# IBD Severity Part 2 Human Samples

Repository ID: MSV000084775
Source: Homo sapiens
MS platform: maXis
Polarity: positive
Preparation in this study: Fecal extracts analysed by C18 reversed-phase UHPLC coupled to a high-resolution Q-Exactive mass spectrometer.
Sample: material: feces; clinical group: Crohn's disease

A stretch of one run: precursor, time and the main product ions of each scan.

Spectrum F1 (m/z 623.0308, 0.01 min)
picco 289.944: 5
picco 331.953: 8
picco 351.959: 6
picco 393.970: 13
picco 413.977: 11
picco 415.972: 9
picco 455.987: 16
picco 457.982: 5
picco 475.995: 13
picco 477.989: 28
picco 478.981: 5
picco 540.005: 85
picco 541.011: 11
picco 558.016: 26
picco 623.032: 100

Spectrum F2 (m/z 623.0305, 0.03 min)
picco 331.953: 7
picco 351.957: 4
picco 393.969: 15
picco 413.975: 7
picco 415.972: 9
picco 416.960: 4
picco 455.988: 13
picco 457.984: 4
picco 475.994: 17
picco 477.988: 27
picco 540.005: 76
picco 541.008: 10
picco 558.017: 22
picco 623.032: 100

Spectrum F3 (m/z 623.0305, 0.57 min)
picco 289.944: 4
picco 331.951: 8
picco 351.957: 4
picco 393.969: 11
picco 413.977: 7
picco 415.973: 7
picco 455.987: 13
picco 457.981: 4
picco 475.994: 15
picco 477.988: 27
picco 540.006: 79
picco 541.006: 8
picco 558.016: 24
picco 623.032: 100

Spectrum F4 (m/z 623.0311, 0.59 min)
picco 331.956: 4
picco 351.960: 4
picco 353.953: 4
picco 393.971: 9
picco 413.977: 7
picco 415.968: 6
picco 455.986: 13
picco 475.996: 13
picco 477.988: 27
picco 478.990: 4
picco 540.005: 75
picco 541.010: 7
picco 558.016: 20
picco 623.032: 100

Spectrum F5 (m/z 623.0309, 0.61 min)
picco 125.991: 4
picco 269.934: 3
picco 289.941: 4
picco 290.928: 3
picco 331.952: 8
picco 351.957: 4
picco 393.972: 14
picco 395.969: 3
picco 413.976: 8
picco 415.973: 11
picco 455.987: 13
picco 457.983: 5
picco 475.994: 16
picco 477.988: 25
picco 540.005: 81
picco 541.008: 10
picco 558.016: 26
picco 559.021: 3
picco 623.031: 100

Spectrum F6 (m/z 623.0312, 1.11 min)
picco 125.989: 4
picco 269.936: 4
picco 331.953: 7
picco 351.962: 4
picco 353.955: 4
picco 373.966: 4
picco 393.968: 14
picco 413.976: 10
picco 415.970: 12
picco 455.987: 12
picco 457.983: 6
picco 475.993: 15
picco 477.988: 31
picco 478.991: 4
picco 540.006: 84
picco 541.009: 10
picco 558.016: 29
picco 623.032: 100

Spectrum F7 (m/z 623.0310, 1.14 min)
picco 287.952: 4
picco 329.956: 4
picco 331.959: 8
picco 351.959: 9
picco 393.969: 12
picco 413.973: 8
picco 415.975: 9
picco 455.987: 13
picco 457.989: 4
picco 475.991: 14
picco 477.989: 31
picco 540.006: 76
picco 541.009: 6
picco 558.018: 18
picco 623.032: 100

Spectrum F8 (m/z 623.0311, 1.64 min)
picco 289.945: 4
picco 331.951: 6
picco 351.961: 5
picco 393.970: 12
picco 413.976: 9
picco 415.974: 11
picco 455.987: 14
picco 457.984: 6
picco 475.992: 11
picco 477.991: 25
picco 540.006: 80
picco 541.009: 10
picco 558.017: 26
picco 623.031: 100

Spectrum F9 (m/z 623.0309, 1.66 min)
picco 331.959: 10
picco 351.958: 5
picco 373.965: 6
picco 393.970: 19
picco 395.965: 4
picco 413.974: 12
picco 415.972: 12
picco 455.985: 17
picco 457.982: 7
picco 475.994: 15
picco 477.991: 34
picco 540.006: 95
picco 541.007: 9
picco 558.018: 28
picco 623.031: 100

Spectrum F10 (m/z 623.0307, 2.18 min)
picco 289.942: 5
picco 290.926: 4
picco 291.937: 4
picco 331.949: 7
picco 351.961: 4
picco 373.964: 4
picco 393.970: 17
picco 413.976: 12
picco 415.970: 13
picco 455.989: 13
picco 457.980: 5
picco 475.993: 19
picco 477.988: 29
picco 540.005: 86
picco 541.006: 11
picco 558.016: 29
picco 559.012: 4
picco 623.032: 100

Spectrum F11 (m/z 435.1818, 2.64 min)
picco 84.078: 18
picco 86.098: 10
picco 95.048: 4
picco 102.052: 5
picco 111.043: 5
picco 116.068: 7
picco 124.076: 6
picco 135.042: 5
picco 136.074: 8
picco 189.087: 6
picco 195.079: 6
picco 201.094: 5
picco 211.147: 4
picco 216.063: 4
picco 229.149: 4
picco 242.129: 10
picco 258.112: 6
picco 260.131: 7
picco 272.094: 9
picco 287.107: 8
picco 321.132: 4
picco 361.146: 47
picco 362.153: 9
picco 375.185: 5
picco 432.197: 7
picco 433.157: 5
picco 433.231: 5
picco 435.184: 100

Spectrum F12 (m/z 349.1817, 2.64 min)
picco 72.076: 6
picco 84.080: 12
picco 104.050: 7
picco 107.047: 6
picco 120.076: 7
picco 131.048: 9
picco 134.059: 9
picco 136.070: 7
picco 156.075: 6
picco 158.073: 5
picco 161.060: 6
picco 168.073: 9
picco 175.006: 6
picco 191.086: 9
picco 192.078: 5
picco 198.090: 6
picco 208.077: 6
picco 230.135: 6
picco 241.099: 6
picco 247.058: 8
picco 255.063: 6
picco 305.169: 6
picco 349.182: 100

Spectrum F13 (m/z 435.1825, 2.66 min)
picco 84.080: 5
picco 97.026: 3
picco 110.065: 4
picco 120.081: 5
picco 166.078: 3
picco 191.121: 2
picco 192.102: 3
picco 208.060: 3
picco 217.065: 3
picco 227.087: 5
picco 231.082: 3
picco 246.124: 3
picco 251.101: 2
picco 252.123: 3
picco 264.104: 2
picco 287.110: 13
picco 299.101: 2
picco 321.087: 2
picco 329.118: 3
picco 361.145: 55
picco 362.149: 11
picco 416.126: 2
picco 435.181: 100

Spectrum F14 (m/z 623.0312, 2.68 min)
picco 331.954: 6
picco 351.962: 4
picco 393.970: 8
picco 413.974: 10
picco 415.969: 6
picco 455.987: 9
picco 475.991: 10
picco 477.986: 29
picco 540.005: 70
picco 541.008: 11
picco 558.018: 18
picco 623.031: 100

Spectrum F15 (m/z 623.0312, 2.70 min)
picco 125.990: 4
picco 291.938: 3
picco 331.952: 7
picco 351.958: 6
picco 353.956: 3
picco 393.970: 13
picco 413.977: 8
picco 415.971: 10
picco 455.987: 9
picco 457.988: 4
picco 475.993: 13
picco 477.987: 25
picco 540.005: 82
picco 541.007: 10
picco 558.016: 22
picco 559.024: 4
picco 623.032: 100

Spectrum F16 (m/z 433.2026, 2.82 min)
picco 70.064: 10
picco 84.043: 7
picco 84.080: 8
picco 86.096: 18
picco 110.070: 8
picco 126.090: 6
picco 130.083: 7
picco 132.077: 7
picco 136.077: 7
picco 138.062: 6
picco 141.101: 11
picco 148.069: 12
picco 151.043: 7
picco 187.106: 6
picco 188.071: 7
picco 246.169: 6
picco 256.080: 6
picco 286.111: 6
picco 290.147: 6
picco 299.100: 8
picco 307.099: 9
picco 344.197: 7
picco 369.132: 6
picco 384.184: 6
picco 417.174: 6
picco 430.244: 7
picco 431.170: 8
picco 433.202: 100

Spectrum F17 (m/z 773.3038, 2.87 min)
picco 280.108: 5
picco 308.083: 5
picco 403.166: 6
picco 413.181: 5
picco 594.206: 6
picco 656.338: 6
picco 761.772: 5
picco 770.292: 6
picco 771.323: 7
picco 773.304: 100

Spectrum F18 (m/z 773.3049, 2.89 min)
picco 155.066: 7
picco 363.081: 4
picco 602.071: 4
picco 695.137: 3
picco 771.197: 3
picco 773.305: 100

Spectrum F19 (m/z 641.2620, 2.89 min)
picco 213.121: 7
picco 224.141: 5
picco 228.135: 5
picco 233.074: 5
picco 244.090: 6
picco 259.053: 6
picco 262.030: 5
picco 306.112: 5
picco 329.107: 7
picco 385.093: 5
picco 423.154: 6
picco 432.108: 5
picco 494.225: 5
picco 602.204: 5
picco 603.092: 7
picco 621.213: 7
picco 622.031: 8
picco 623.243: 11
picco 624.258: 5
picco 638.239: 10
picco 639.203: 8
picco 639.243: 6
picco 641.263: 100

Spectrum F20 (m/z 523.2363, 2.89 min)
picco 86.094: 10
picco 116.068: 16
picco 159.076: 10
picco 183.075: 8
picco 202.105: 7
picco 225.067: 6
picco 265.093: 6
picco 269.124: 6
picco 273.038: 7
picco 285.095: 8
picco 290.104: 9
picco 291.069: 8
picco 312.135: 5
picco 331.137: 7
picco 347.120: 6
picco 375.160: 8
picco 377.168: 6
picco 404.146: 6
picco 449.201: 12
picco 459.195: 7
picco 477.124: 6
picco 521.151: 11
picco 523.235: 100

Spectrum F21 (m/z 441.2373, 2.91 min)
picco 86.094: 5
picco 164.068: 17
picco 165.077: 100
picco 166.082: 17
picco 189.087: 5
picco 191.102: 7
picco 200.117: 4
picco 216.104: 8
picco 231.138: 9
picco 249.147: 5
picco 441.236: 25

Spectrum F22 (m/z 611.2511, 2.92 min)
picco 95.050: 7
picco 110.068: 7
picco 139.038: 12
picco 163.040: 7
picco 182.115: 6
picco 295.160: 6
picco 319.070: 8
picco 332.115: 5
picco 347.119: 5
picco 365.167: 6
picco 403.160: 8
picco 434.135: 6
picco 491.178: 6
picco 495.673: 6
picco 517.137: 6
picco 537.215: 9
picco 609.217: 5
picco 611.251: 100

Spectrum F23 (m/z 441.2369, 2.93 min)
picco 86.097: 5
picco 129.100: 4
picco 146.058: 6
picco 164.070: 25
picco 165.077: 100
picco 166.081: 12
picco 191.106: 13
picco 216.102: 7
picco 249.147: 7
picco 441.234: 22

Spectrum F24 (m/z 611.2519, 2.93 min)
picco 160.092: 5
picco 180.098: 6
picco 182.117: 5
picco 187.104: 5
picco 230.118: 7
picco 247.054: 6
picco 287.110: 5
picco 294.064: 4
picco 307.202: 5
picco 325.066: 6
picco 341.124: 5
picco 378.148: 5
picco 384.231: 7
picco 403.163: 7
picco 466.154: 5
picco 507.239: 5
picco 521.115: 8
picco 537.216: 7
picco 554.273: 4
picco 608.203: 7
picco 609.160: 10
picco 609.228: 13
picco 609.280: 6
picco 611.250: 100

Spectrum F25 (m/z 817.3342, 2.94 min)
picco 85.029: 7
picco 141.051: 7
picco 257.123: 7
picco 337.063: 6
picco 430.152: 5
picco 498.268: 5
picco 610.151: 5
picco 627.315: 7
picco 635.284: 5
picco 649.258: 5
picco 668.238: 5
picco 813.267: 7
picco 814.370: 9
picco 815.423: 12
picco 817.335: 100

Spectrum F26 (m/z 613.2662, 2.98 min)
picco 111.042: 1
picco 129.065: 2
picco 183.069: 2
picco 201.089: 1
picco 213.071: 3
picco 223.068: 1
picco 315.140: 2
picco 403.150: 2
picco 409.171: 1
picco 417.173: 10
picco 418.169: 1
picco 424.171: 1
picco 484.268: 1
picco 593.241: 4
picco 611.177: 1
picco 611.250: 29
picco 613.267: 100

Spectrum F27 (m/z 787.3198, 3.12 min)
picco 155.069: 8
picco 173.074: 4
picco 191.090: 6
picco 247.055: 4
picco 283.064: 4
picco 287.182: 3
picco 373.128: 3
picco 421.139: 4
picco 423.988: 4
picco 448.204: 4
picco 455.150: 3
picco 588.204: 4
picco 624.695: 3
picco 769.311: 4
picco 772.225: 4
picco 785.304: 3
picco 787.322: 100

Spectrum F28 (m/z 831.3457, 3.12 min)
picco 139.040: 4
picco 155.068: 5
picco 221.092: 4
picco 345.119: 4
picco 375.185: 4
picco 470.162: 5
picco 598.651: 4
picco 599.301: 4
picco 638.234: 5
picco 649.133: 4
picco 755.785: 4
picco 801.629: 4
picco 827.305: 4
picco 828.297: 7
picco 828.372: 6
picco 829.039: 4
picco 829.319: 6
picco 829.424: 5
picco 831.347: 100

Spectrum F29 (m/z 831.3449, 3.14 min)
picco 109.026: 4
picco 143.071: 4
picco 159.063: 4
picco 443.156: 4
picco 472.429: 4
picco 484.201: 4
picco 498.122: 4
picco 535.193: 4
picco 563.165: 4
picco 667.256: 4
picco 812.323: 4
picco 828.303: 5
picco 829.044: 4
picco 831.347: 100

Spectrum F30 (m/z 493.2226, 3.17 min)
picco 86.094: 11
picco 99.043: 10
picco 107.048: 12
picco 110.071: 17
picco 130.065: 10
picco 137.056: 11
picco 141.052: 11
picco 159.073: 10
picco 163.036: 11
picco 188.070: 11
picco 212.094: 13
picco 215.023: 19
picco 255.063: 14
picco 280.059: 14
picco 295.097: 10
picco 317.108: 10
picco 341.068: 11
picco 361.154: 10
picco 386.167: 11
picco 419.184: 32
picco 437.245: 48
picco 438.246: 22
picco 454.182: 12
picco 466.231: 14
picco 491.165: 15
picco 491.201: 12
picco 491.265: 13
picco 493.225: 100

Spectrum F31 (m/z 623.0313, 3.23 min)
picco 331.954: 5
picco 351.964: 5
picco 393.967: 14
picco 413.977: 9
picco 415.970: 8
picco 455.989: 11
picco 457.979: 6
picco 475.992: 15
picco 477.986: 21
picco 540.005: 81
picco 541.008: 8
picco 558.016: 23
picco 623.031: 100

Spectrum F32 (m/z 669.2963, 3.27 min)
picco 130.048: 5
picco 137.060: 7
picco 141.051: 4
picco 155.072: 6
picco 173.076: 6
picco 201.064: 4
picco 301.068: 4
picco 325.160: 4
picco 360.108: 4
picco 372.136: 6
picco 373.175: 4
picco 383.154: 4
picco 386.147: 6
picco 417.170: 5
picco 435.148: 4
picco 476.091: 6
picco 576.178: 4
picco 591.248: 4
picco 606.234: 4
picco 622.029: 5
picco 632.200: 5
picco 651.301: 5
picco 655.257: 4
picco 666.211: 4
picco 666.252: 5
picco 667.189: 4
picco 667.284: 9
picco 669.296: 100

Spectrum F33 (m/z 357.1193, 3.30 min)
picco 96.042: 10
picco 110.068: 8
picco 120.080: 15
picco 121.079: 9
picco 123.049: 8
picco 131.048: 8
picco 146.056: 10
picco 158.063: 8
picco 160.042: 8
picco 166.091: 9
picco 185.071: 13
picco 198.075: 8
picco 203.115: 8
picco 204.100: 8
picco 209.090: 8
picco 217.073: 8
picco 225.064: 11
picco 225.097: 9
picco 226.096: 28
picco 239.072: 24
picco 240.111: 8
picco 254.092: 48
picco 293.105: 9
picco 311.115: 100
picco 312.117: 13
picco 314.139: 8
picco 325.184: 8
picco 355.161: 8

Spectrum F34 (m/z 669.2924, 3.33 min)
picco 120.078: 7
picco 126.090: 7
picco 180.100: 8
picco 239.086: 6
picco 298.097: 8
picco 300.170: 7
picco 301.150: 7
picco 313.139: 6
picco 314.107: 6
picco 337.098: 8
picco 396.139: 7
picco 408.142: 7
picco 410.099: 8
picco 447.180: 6
picco 461.157: 9
picco 578.217: 6
picco 591.239: 7
picco 622.031: 12
picco 622.238: 6
picco 648.256: 6
picco 652.227: 6
picco 653.168: 12
picco 666.229: 9
picco 666.269: 10
picco 667.168: 11
picco 667.224: 11
picco 667.287: 12
picco 669.296: 100

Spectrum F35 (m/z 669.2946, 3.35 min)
picco 126.091: 4
picco 139.038: 8
picco 155.068: 4
picco 184.069: 5
picco 209.070: 4
picco 217.085: 4
picco 227.104: 4
picco 291.043: 4
picco 350.128: 6
picco 375.445: 4
picco 387.155: 4
picco 426.253: 4
picco 458.147: 4
picco 461.152: 4
picco 484.102: 4
picco 488.208: 5
picco 491.209: 6
picco 511.237: 4
picco 540.003: 4
picco 595.250: 6
picco 611.700: 4
picco 620.099: 5
picco 623.028: 4
picco 639.175: 4
picco 666.326: 6
picco 667.174: 5
picco 667.261: 7
picco 669.295: 100

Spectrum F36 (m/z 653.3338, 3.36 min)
picco 86.094: 1
picco 87.046: 1
picco 116.070: 1
picco 120.082: 1
picco 130.065: 1
picco 139.041: 1
picco 180.101: 2
picco 207.057: 1
picco 228.131: 1
picco 229.119: 1
picco 241.085: 1
picco 305.149: 1
picco 331.131: 1
picco 351.124: 1
picco 389.128: 1
picco 410.179: 1
picco 425.251: 1
picco 432.164: 1
picco 467.145: 1
picco 479.165: 1
picco 485.188: 1
picco 538.210: 1
picco 633.199: 1
picco 650.197: 1
picco 650.251: 1
picco 651.214: 1
picco 651.263: 1
picco 653.336: 100

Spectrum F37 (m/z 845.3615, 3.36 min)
picco 141.056: 5
picco 155.068: 15
picco 159.063: 5
picco 185.076: 4
picco 213.111: 5
picco 217.108: 7
picco 373.183: 4
picco 420.158: 5
picco 425.161: 5
picco 441.238: 6
picco 619.316: 4
picco 632.762: 4
picco 633.427: 4
picco 693.216: 4
picco 698.684: 4
picco 842.348: 4
picco 843.324: 5
picco 843.393: 5
picco 845.364: 100

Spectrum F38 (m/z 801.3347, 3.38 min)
picco 86.097: 6
picco 136.074: 6
picco 155.068: 16
picco 159.063: 8
picco 177.074: 6
picco 191.089: 9
picco 227.114: 8
picco 257.047: 6
picco 368.075: 6
picco 373.155: 6
picco 407.104: 8
picco 427.142: 5
picco 454.221: 6
picco 622.026: 6
picco 627.200: 5
picco 783.307: 8
picco 797.773: 7
picco 798.236: 10
picco 799.310: 5
picco 801.334: 100

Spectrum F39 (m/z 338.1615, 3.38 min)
picco 120.079: 95
picco 137.059: 54
picco 139.039: 48
picco 167.083: 55
picco 174.071: 49
picco 192.062: 86
picco 209.073: 45
picco 212.127: 55
picco 213.078: 45
picco 225.051: 52
picco 231.016: 59
picco 243.064: 52
picco 255.055: 56
picco 256.098: 56
picco 259.050: 48
picco 271.112: 48
picco 279.039: 46
picco 279.112: 66
picco 289.106: 50
picco 304.176: 100
picco 311.140: 48
picco 320.139: 59
picco 326.108: 45
picco 335.657: 57
picco 336.153: 100

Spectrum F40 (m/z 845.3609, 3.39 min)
picco 85.028: 6
picco 99.043: 11
picco 109.027: 7
picco 111.043: 8
picco 141.053: 15
picco 155.072: 16
picco 166.078: 5
picco 167.076: 6
picco 191.092: 5
picco 213.110: 6
picco 239.182: 5
picco 437.110: 5
picco 461.172: 6
picco 466.732: 5
picco 484.226: 5
picco 579.202: 5
picco 601.220: 5
picco 716.261: 7
picco 720.211: 5
picco 842.337: 8
picco 843.275: 12
picco 845.367: 100

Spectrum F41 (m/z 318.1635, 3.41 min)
picco 123.041: 100
picco 136.077: 28
picco 137.104: 27
picco 138.091: 30
picco 139.038: 65
picco 144.081: 32
picco 145.103: 28
picco 149.057: 41
picco 165.057: 37
picco 166.059: 31
picco 173.055: 26
picco 176.068: 26
picco 189.042: 43
picco 233.069: 38
picco 242.024: 39
picco 248.156: 31
picco 262.122: 26
picco 274.153: 26
picco 300.122: 42
picco 301.154: 43
picco 302.160: 38
picco 315.657: 66
picco 316.082: 28
picco 316.155: 46
picco 318.165: 77

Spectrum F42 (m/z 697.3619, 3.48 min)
picco 133.089: 1
picco 138.061: 1
picco 143.066: 1
picco 166.085: 1
picco 182.078: 1
picco 196.088: 1
picco 203.088: 1
picco 353.101: 1
picco 369.062: 3
picco 369.142: 1
picco 370.075: 1
picco 381.138: 1
picco 387.076: 6
picco 388.077: 2
picco 405.085: 1
picco 446.263: 1
picco 457.143: 1
picco 457.261: 1
picco 471.071: 1
picco 496.260: 1
picco 574.302: 1
picco 591.232: 1
picco 592.179: 1
picco 692.330: 1
picco 694.212: 1
picco 695.262: 1
picco 695.327: 1
picco 697.362: 100

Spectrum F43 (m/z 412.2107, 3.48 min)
picco 84.079: 3
picco 91.053: 8
picco 119.048: 5
picco 137.058: 35
picco 138.063: 4
picco 164.105: 3
picco 191.107: 3
picco 203.003: 3
picco 204.099: 3
picco 206.116: 32
picco 207.119: 5
picco 218.114: 2
picco 231.027: 3
picco 234.107: 3
picco 246.147: 5
picco 267.052: 3
picco 276.159: 26
picco 277.163: 5
picco 289.113: 3
picco 327.057: 3
picco 342.169: 49
picco 343.078: 3
picco 343.170: 12
picco 345.061: 4
picco 369.065: 9
picco 387.074: 9
picco 388.079: 3
picco 412.209: 100

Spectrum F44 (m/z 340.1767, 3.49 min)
picco 126.089: 16
picco 136.071: 7
picco 137.060: 11
picco 140.108: 8
picco 146.061: 15
picco 164.072: 20
picco 165.074: 12
picco 168.100: 6
picco 176.070: 11
picco 182.077: 7
picco 188.069: 11
picco 189.069: 6
picco 196.097: 8
picco 205.091: 8
picco 230.128: 7
picco 251.137: 6
picco 258.149: 7
picco 259.096: 6
picco 260.132: 7
picco 277.090: 8
picco 282.064: 6
picco 295.113: 9
picco 296.089: 7
picco 297.114: 8
picco 302.108: 6
picco 337.670: 10
picco 338.173: 8
picco 340.176: 100

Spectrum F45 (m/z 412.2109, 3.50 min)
picco 91.050: 5
picco 119.048: 10
picco 120.078: 7
picco 136.075: 5
picco 137.058: 46
picco 138.090: 10
picco 152.070: 6
picco 159.079: 4
picco 180.098: 5
picco 191.103: 8
picco 192.101: 5
picco 202.091: 5
picco 203.001: 5
picco 205.053: 5
picco 206.118: 36
picco 207.117: 9
picco 213.021: 5
picco 232.091: 4
picco 266.118: 6
picco 274.132: 5
picco 276.157: 35
picco 277.081: 4
picco 282.109: 6
picco 289.127: 7
picco 289.155: 4
picco 342.170: 54
picco 343.173: 20
picco 412.212: 100

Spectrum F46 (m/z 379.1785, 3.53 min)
picco 120.079: 11
picco 137.057: 6
picco 180.100: 11
picco 197.075: 6
picco 231.106: 9
picco 233.075: 7
picco 234.111: 6
picco 237.121: 7
picco 241.113: 6
picco 245.073: 6
picco 251.073: 7
picco 254.120: 7
picco 260.111: 7
picco 270.148: 6
picco 277.098: 8
picco 304.157: 6
picco 308.151: 8
picco 316.095: 7
picco 319.120: 6
picco 323.088: 6
picco 327.056: 6
picco 347.168: 7
picco 349.185: 7
picco 357.165: 7
picco 360.160: 6
picco 377.157: 14
picco 377.201: 10
picco 379.178: 100

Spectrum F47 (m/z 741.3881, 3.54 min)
picco 87.045: 1
picco 97.026: 1
picco 99.043: 1
picco 111.041: 1
picco 113.056: 1
picco 120.081: 1
picco 139.077: 1
picco 141.053: 1
picco 155.067: 1
picco 168.096: 1
picco 180.105: 1
picco 206.120: 1
picco 245.121: 1
picco 325.119: 1
picco 418.148: 1
picco 433.142: 1
picco 447.134: 1
picco 467.545: 1
picco 472.156: 1
picco 520.169: 1
picco 534.213: 1
picco 554.216: 1
picco 572.636: 1
picco 582.674: 1
picco 725.293: 1
picco 739.280: 1
picco 739.392: 1
picco 741.388: 100

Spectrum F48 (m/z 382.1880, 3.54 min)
picco 69.034: 8
picco 99.042: 10
picco 126.086: 5
picco 130.086: 5
picco 137.058: 9
picco 147.042: 6
picco 173.058: 5
picco 188.108: 7
picco 202.083: 5
picco 232.135: 6
picco 238.106: 7
picco 246.101: 5
picco 249.159: 12
picco 253.136: 6
picco 261.152: 6
picco 283.204: 5
picco 290.070: 7
picco 290.111: 5
picco 310.094: 6
picco 338.151: 9
picco 361.101: 5
picco 363.143: 6
picco 364.140: 5
picco 374.121: 5
picco 379.682: 14
picco 380.172: 6
picco 380.208: 7
picco 382.188: 100

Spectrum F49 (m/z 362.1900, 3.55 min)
picco 89.059: 6
picco 120.077: 4
picco 122.061: 3
picco 133.065: 5
picco 133.085: 5
picco 137.055: 3
picco 139.038: 2
picco 148.072: 4
picco 163.125: 2
picco 180.100: 4
picco 183.111: 5
picco 205.088: 3
picco 228.104: 2
picco 251.084: 3
picco 254.081: 3
picco 272.082: 2
picco 301.105: 3
picco 311.081: 2
picco 315.113: 3
picco 334.181: 3
picco 336.156: 3
picco 346.102: 3
picco 347.134: 2
picco 355.108: 4
picco 359.685: 8
picco 360.191: 7
picco 360.677: 3
picco 362.191: 100

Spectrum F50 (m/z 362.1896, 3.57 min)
picco 84.079: 6
picco 89.058: 5
picco 108.079: 5
picco 133.084: 5
picco 163.038: 5
picco 170.060: 14
picco 180.098: 4
picco 183.074: 6
picco 183.111: 4
picco 201.093: 5
picco 210.125: 5
picco 214.088: 4
picco 221.143: 5
picco 237.074: 5
picco 238.136: 4
picco 263.080: 5
picco 328.159: 6
picco 335.157: 7
picco 336.154: 4
picco 337.673: 4
picco 346.096: 4
picco 347.167: 6
picco 359.684: 14
picco 360.159: 7
picco 360.188: 8
picco 362.189: 100

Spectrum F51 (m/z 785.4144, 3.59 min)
picco 85.027: 1
picco 89.057: 1
picco 116.069: 1
picco 133.085: 1
picco 155.069: 1
picco 173.081: 1
picco 213.120: 1
picco 311.086: 1
picco 320.114: 1
picco 398.117: 1
picco 551.179: 1
picco 764.427: 1
picco 782.217: 1
picco 782.324: 1
picco 783.274: 1
picco 783.306: 1
picco 785.415: 100
